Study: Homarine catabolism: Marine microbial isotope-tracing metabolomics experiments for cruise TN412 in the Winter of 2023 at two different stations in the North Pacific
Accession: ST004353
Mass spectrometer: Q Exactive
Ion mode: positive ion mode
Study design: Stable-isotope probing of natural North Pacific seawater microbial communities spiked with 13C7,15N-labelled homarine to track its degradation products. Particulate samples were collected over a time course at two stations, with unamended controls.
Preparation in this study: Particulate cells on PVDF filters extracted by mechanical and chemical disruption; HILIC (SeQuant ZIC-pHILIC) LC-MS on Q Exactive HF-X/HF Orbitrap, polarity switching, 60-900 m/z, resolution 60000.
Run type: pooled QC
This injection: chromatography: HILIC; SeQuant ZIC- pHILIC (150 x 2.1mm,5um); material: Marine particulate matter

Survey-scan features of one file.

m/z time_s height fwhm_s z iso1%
117.066 730 7.3e4 8 - -
69.045 730 7.3e4 6 - -
73.077 730 6.3e4 7 - -
76.076 730 6.3e4 6 - -
160.901 730 6.0e4 35 - -
97.077 730 5.9e4 6 - -
75.100 730 5.3e4 44 - -
117.102 730 4.5e4 18 - -
132.077 730 3.3e4 7 - -
140.082 730 3.3e4 14 - -
94.930 730 2.7e4 33 - -
139.050 730 2.7e4 63 - -
131.082 730 2.4e4 25 - -
245.099 731 1.2e5 14 - -
163.076 731 3.2e4 60 - -
204.087 731 2.9e4 20 - -
424.144 731 2.6e4 7 - -
99.045 731 2.6e4 14 - -
127.039 732 7.8e4 17 - -
145.050 732 7.4e4 15 - -
216.123 732 7.3e4 10 - -
655.168 732 3.0e4 6 - -
213.094 732 2.9e4 15 - -
576.194 733 1.1e5 12 1 27
325.113 733 5.8e4 10 - -
210.998 733 4.2e4 12 - -
284.197 733 4.0e4 52 - -
100.040 733 3.3e4 25 - -
184.083 733 2.7e4 10 - -
190.050 733 2.4e4 20 - -
387.087 734 7.8e4 11 - -
245.600 734 3.1e4 11 - -
403.062 734 2.8e4 11 - -
388.182 734 2.6e4 10 - -
310.310 734 2.4e4 6 - -
343.124 734 2.4e4 9 - -
266.124 735 3.6e4 18 - -
231.038 735 2.8e4 10 - -
421.063 735 2.6e4 9 - -
87.056 736 3.9e4 13 - -
